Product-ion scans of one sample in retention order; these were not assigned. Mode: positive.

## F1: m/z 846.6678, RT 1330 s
787.5522 16
688.9063 6
675.3845 7
663.5638 13
661.6171 9
655.6418 7
650.5708 8
533.0605 6
531.6521 6
530.3585 8
514.3209 6
485.3423 7
484.1421 6
464.8571 6
452.8057 8
451.3840 6
427.8267 6
407.8732 7
329.8287 7
279.0008 6
248.9556 6
184.0734 100
183.1983 5
163.0159 6
146.9818 18
100.8568 7

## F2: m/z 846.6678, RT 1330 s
837.3694 7
833.7061 2
829.6097 3
828.7163 4
817.4648 2
816.6005 4
810.8069 2
808.6039 2
807.6105 6
797.2216 3
788.6191 100
787.4724 95
782.7156 3
773.6158 2
705.8104 3
704.1659 2
691.9529 2
664.5205 10
663.4671 3
661.5246 39
641.6478 5
558.3141 2
532.2990 3
531.3522 4
530.3719 5
184.0289 5

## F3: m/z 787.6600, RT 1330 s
769.6064 16
185.9934 8
185.0838 22
183.9858 100

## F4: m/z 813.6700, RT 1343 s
796.5166 5
795.5892 16
794.6609 5
754.4810 2
186.0393 8
184.9818 20
183.9957 100

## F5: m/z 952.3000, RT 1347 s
903.1762 100
902.1969 13
681.1470 11
607.1549 4
311.0891 3
237.0398 21

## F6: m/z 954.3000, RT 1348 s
313.0962 2
311.0985 6
239.0763 19
238.0804 26
237.0798 100
223.0643 5
207.0691 3
163.0607 5

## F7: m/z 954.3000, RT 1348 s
905.2068 100
904.4652 25
903.4850 6
683.1487 7
682.1788 3
681.2098 2
609.1664 2
311.0981 2
239.0889 3
238.0536 5
237.0769 15

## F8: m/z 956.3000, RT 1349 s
313.0950 4
312.0998 3
311.0987 4
241.0725 3
240.0774 8
239.0762 51
238.0801 43
237.0797 100
225.0593 3
223.0640 4
207.0684 3
163.0607 5

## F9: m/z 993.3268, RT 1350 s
990.4673 51
976.6895 20
975.6824 100
974.7833 54
972.1711 47
957.5229 58
950.7205 19
949.7824 38
947.7565 16
934.3902 24
933.3376 30
931.7023 22
930.7238 32
919.7708 23
917.9623 33
905.7239 54
876.6483 17
865.9089 19
853.5364 29
844.7688 23
833.2963 48
827.5110 22
795.5827 24
783.5790 20
746.2670 36
738.0332 19
707.9142 22
680.1808 21
621.4627 27
615.5931 18
385.3265 45
357.1107 17
342.9139 17
341.1235 27
297.3260 20
255.0561 50

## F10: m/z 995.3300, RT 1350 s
977.5197 24
976.9191 100
967.3821 4
959.8389 11
953.6942 9
952.1224 9
936.8856 6
935.6701 7
934.5735 11
933.5872 4
932.6270 8
919.5478 3
910.4999 18
907.8519 17
896.8613 33
894.9441 4
885.8594 11
869.5202 13
859.6500 4
833.8964 6
823.8369 20
813.8333 6
796.7094 16
792.9996 11
741.6077 43
727.7594 6
715.3292 3
705.5872 10
663.0980 5
611.4685 4
565.4354 15
539.5762 17
521.2049 19
512.5023 4

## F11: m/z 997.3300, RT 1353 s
979.8624 59
979.1307 42
971.0064 12
959.6514 9
955.2643 23
938.6181 11
937.7740 80
936.5570 15
934.9653 9
920.3773 16
912.7197 100
904.3312 9
883.6000 12
863.6932 9
861.7891 18
856.6617 12
854.5721 39
849.3891 8
846.6308 14
821.5840 11
812.6608 13
795.7406 28
757.3793 15
745.5886 26
743.5887 9
729.5078 15
711.4111 19
710.2480 11
691.7557 14
663.7153 8
637.3773 13
632.7574 15
555.3983 15
547.4374 15
475.5049 10
375.2871 15

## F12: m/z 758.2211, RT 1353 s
503.1080 5
475.0033 8
460.9515 3
429.0889 19
415.0373 61
400.9852 6
359.0290 52
355.0704 49
344.9767 15
341.0180 71
326.9663 11
324.9866 2
299.0620 70
295.1041 3
285.0099 13
281.0515 100
266.9992 6
239.0953 15
225.0432 30
223.0637 4
221.0846 52
207.0326 9
184.0733 9
167.0556 9
149.0450 61
147.0658 17

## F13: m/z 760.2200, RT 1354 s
505.1060 21
503.1083 9
477.0026 8
431.0871 36
430.0901 18
429.0895 24
417.0353 60
416.0375 32
415.0369 42
361.0264 30
360.0290 19
359.0288 39
357.0677 39
356.0708 26
355.0703 43
343.0153 40
342.0184 27
341.0179 48
301.0593 33
300.0623 29
299.0618 68
283.0486 47
282.0518 39
281.0514 100
239.0953 18
225.0431 27
223.0801 14
222.0850 13
221.0845 53
207.0326 8
184.0734 60
167.0553 9
151.0419 10
150.0439 8
149.0449 69
147.0657 19

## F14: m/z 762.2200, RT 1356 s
638.5851 30
419.0316 11
418.0365 6
417.0344 16
362.0264 7
361.0264 15
360.0294 7
359.0299 8
357.0670 15
356.0707 5
355.0703 6
346.9750 6
345.0133 7
344.0157 7
343.0157 23
342.0186 8
341.0182 9
302.0610 5
301.0593 18
300.0620 11
299.0621 16
284.0494 8
283.0484 28
282.0515 14
281.0514 22
227.0396 7
225.0437 9
223.0810 11
222.0842 6
221.0850 14
184.0734 100
167.0555 5
151.0417 13
150.0438 5
149.0449 36
147.0656 6

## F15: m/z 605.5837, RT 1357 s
588.4326 98
570.4834 100
569.6469 6
346.2761 75
345.3386 5
300.1875 4
299.1959 84

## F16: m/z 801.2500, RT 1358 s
783.6646 5
782.6244 19
185.0572 15
184.0335 100

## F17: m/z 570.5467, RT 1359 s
553.3887 3
496.4802 9
328.2824 15
327.2791 2
299.1624 38
283.2304 2
273.2726 2
272.1885 100
271.1408 10
254.2004 25
253.2422 3
225.1046 44
207.0897 4
172.0894 3
163.0207 4
158.0925 5
153.0381 2
151.0995 4
149.0115 7
136.9774 7
135.0341 10
123.0149 6
120.9892 4

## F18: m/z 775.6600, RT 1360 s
757.6564 19
756.7557 3
186.0991 11
185.0387 29
184.0262 100

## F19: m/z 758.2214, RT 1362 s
503.1086 3
475.0043 10
460.9501 3
429.0889 19
415.0371 57
400.9888 5
359.0288 57
355.0701 46
344.9764 14
341.0178 67
326.9659 10
324.9849 2
299.0619 74
295.1043 4
285.0101 12
281.0513 100
266.9984 6
239.0950 16
225.0432 29
223.0637 3
221.0845 47
207.0323 11
184.0732 9
167.0554 9
149.0449 64
147.0656 16

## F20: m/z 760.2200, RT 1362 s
477.0045 11
431.0881 14
417.0348 56
416.0367 30
415.0370 35
361.0264 48
360.0302 25
359.0285 43
357.0675 39
356.0721 20
355.0694 38
346.9735 12
344.9749 12
343.0149 55
342.0179 35
341.0174 58
326.9632 10
301.0597 31
300.0627 35
299.0620 69
285.0083 11
283.0484 53
282.0518 36
281.0512 92
239.0956 20
227.0391 10
225.0426 39
223.0797 19
222.0844 18
221.0844 72
207.0328 10
184.0732 98
167.0550 11
151.0415 10
149.0448 100
147.0654 28

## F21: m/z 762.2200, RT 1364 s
638.5840 46
419.0322 6
418.0365 5
417.0359 14
415.0359 5
361.0254 12
360.0297 6
359.0344 5
357.0676 12
355.0699 5
345.0150 5
343.0150 13
342.0171 9
341.0173 7
302.0600 5
301.0591 15
300.0616 7
299.0621 14
294.3156 29
284.0497 5
283.0479 17
282.0516 11
281.0515 18
239.0951 5
227.0391 6
225.0429 6
223.0806 9
222.0856 4
221.0842 9
185.0769 9
184.0733 100
151.0411 7
150.0432 5
149.0449 23
147.0654 5
146.9819 7

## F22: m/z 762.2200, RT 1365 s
743.7377 4
638.5488 100
637.5226 2
507.1580 15
506.1738 12
505.0620 21
504.1257 3
503.1151 3
433.1216 10
432.0339 8
431.0305 11
430.1982 5
429.0030 4
416.9750 3
359.1228 3
358.1232 2
357.1224 4
344.0328 2
343.0644 6
340.8887 3
301.0296 6
300.0022 3
298.9150 3
294.2808 11
285.0232 5
284.0508 9
283.0297 20
282.0353 11
281.0273 16
221.1916 3
184.8595 3
184.0097 19

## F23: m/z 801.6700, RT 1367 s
783.6445 16
782.6242 9
186.0070 5
185.0353 17
184.0217 100

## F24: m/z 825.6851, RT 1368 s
807.6279 24
795.7281 4
766.5207 33
765.6112 13
642.6040 3
184.9321 3
184.0130 100

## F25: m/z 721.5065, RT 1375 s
661.4236 22
643.1719 22
559.3905 20
556.1859 18
468.6825 19
462.7560 18
406.9943 19
403.9661 17
389.3815 19
387.6581 21
344.8522 22
304.8557 19
239.9924 17
214.1268 20
207.9488 20
184.0735 100
123.1149 21
95.0849 20

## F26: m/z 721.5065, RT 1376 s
712.2844 10
710.5479 8
704.6252 43
703.5681 86
702.6917 34
693.5935 7
686.6365 36
685.6041 28
676.4003 15
673.6197 9
665.5609 11
662.3905 11
661.4760 100
660.4741 12
658.7426 9
653.2560 7
645.5640 10
633.5734 9
630.9152 9
597.2626 45
595.3651 9
591.5825 20
589.2147 11
575.5922 12
535.1868 7
519.4514 9
489.4645 9
471.4025 8
467.3538 7
465.3662 7
441.3448 8
399.3403 7
326.3776 13
267.1713 9
183.9955 19
171.1938 7

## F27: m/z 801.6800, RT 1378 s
783.5668 11
782.6406 7
186.0000 3
184.9879 15
183.9843 100

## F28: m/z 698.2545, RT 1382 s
369.1221 11
355.0703 9
341.0183 2
313.1136 2
299.0619 29
295.1033 27
281.0513 42
239.0952 33
225.0430 66
221.0845 100
209.0119 4
207.0324 21
167.0555 7
149.0449 52
147.0657 14

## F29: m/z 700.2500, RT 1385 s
371.1189 6
370.1244 4
369.1225 5
357.0672 6
356.0706 3
355.0692 4
301.0596 15
300.0622 12
299.0619 24
297.1003 11
296.1029 9
295.1033 20
283.0488 16
282.0518 13
281.0515 34
241.0917 10
240.0964 7
239.0951 33
227.0393 24
226.0435 19
225.0430 65
223.0805 29
222.0854 24
221.0845 100
209.0268 5
209.0136 5
208.0316 4
207.0323 22
169.0515 2
167.0553 7
151.0417 11
150.0440 8
149.0449 65
147.0656 17

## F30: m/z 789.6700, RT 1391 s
771.6294 13
770.5999 12
186.0604 5
185.0380 19
184.0504 100

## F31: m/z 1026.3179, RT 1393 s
977.2026 100
976.3535 15
755.2204 9
681.1258 4
311.1150 3
237.0903 15

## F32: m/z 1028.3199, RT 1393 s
311.0992 6
239.0758 15
238.0799 23
237.0795 100
223.0642 6
207.0682 2
163.0604 4

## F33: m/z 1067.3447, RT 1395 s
1051.6997 6
1049.7698 3
1024.1909 4
1021.9965 3
1013.3871 2
1012.5994 100
1011.6823 26
958.4553 4
956.6666 34
955.4213 11
932.6826 9
899.7886 5
428.0229 3
283.1718 4

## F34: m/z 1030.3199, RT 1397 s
910.8195 3
907.4409 4
798.6917 3
658.5834 4
578.4333 3
464.0352 3
240.0781 5
239.0764 43
238.0808 39
237.0796 100
226.9098 3
224.0999 3
223.0648 6
210.1596 3
171.9321 3
163.0599 5
120.0270 3
92.1294 3

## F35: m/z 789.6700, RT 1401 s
771.6110 19
770.7647 4
186.0039 8
184.9900 22
183.9689 100

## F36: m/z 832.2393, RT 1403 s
489.0570 3
475.0030 2
460.9513 2
429.0891 7
418.9957 4
415.0374 25
400.9851 13
359.0291 19
355.0705 100
344.9771 8
341.0182 25
326.9665 6
299.0621 34
295.1031 3
285.0101 21
281.0515 46
266.9994 10
239.0954 15
225.0432 17
221.0846 46
207.0326 6
167.0558 4
149.0450 30
147.0658 8

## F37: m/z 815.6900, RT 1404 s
797.5533 32
186.0193 10
184.9946 31
184.0166 100

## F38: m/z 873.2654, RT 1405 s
856.5472 8
855.5540 37
854.6511 30
835.4573 6
829.5005 4
826.5736 6
814.5427 70
813.5175 100
812.5900 10
811.3683 6
752.5519 6
726.6675 8
711.4669 15
710.3073 12
699.5809 6
693.5010 9
692.5094 5
690.4298 4
689.5973 14
637.4191 6
636.4922 4
615.3530 8
607.3531 7
600.3094 7
579.2298 8
570.2965 5
557.4010 5
550.3973 4
532.2783 5
523.2705 4
492.3588 7
481.3386 4
439.1937 3
407.0459 4
309.3431 5
205.1381 7

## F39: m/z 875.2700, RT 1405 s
692.5404 100
652.5908 13
529.7261 7
519.3077 6
237.7717 5
184.0735 20
110.9617 6

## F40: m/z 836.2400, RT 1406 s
777.5961 10
776.5942 40
653.6052 22
652.6011 100
612.6059 3
357.0681 5
356.0701 3
355.0690 3
281.0509 2
221.0845 3
149.0448 3
146.9818 12

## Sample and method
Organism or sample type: Homo sapiens
Mass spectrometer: LTQ Velos ETD
Clinical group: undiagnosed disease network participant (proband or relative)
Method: LC-MS/MS lipidomics, positive mode
Material: blood plasma
Title: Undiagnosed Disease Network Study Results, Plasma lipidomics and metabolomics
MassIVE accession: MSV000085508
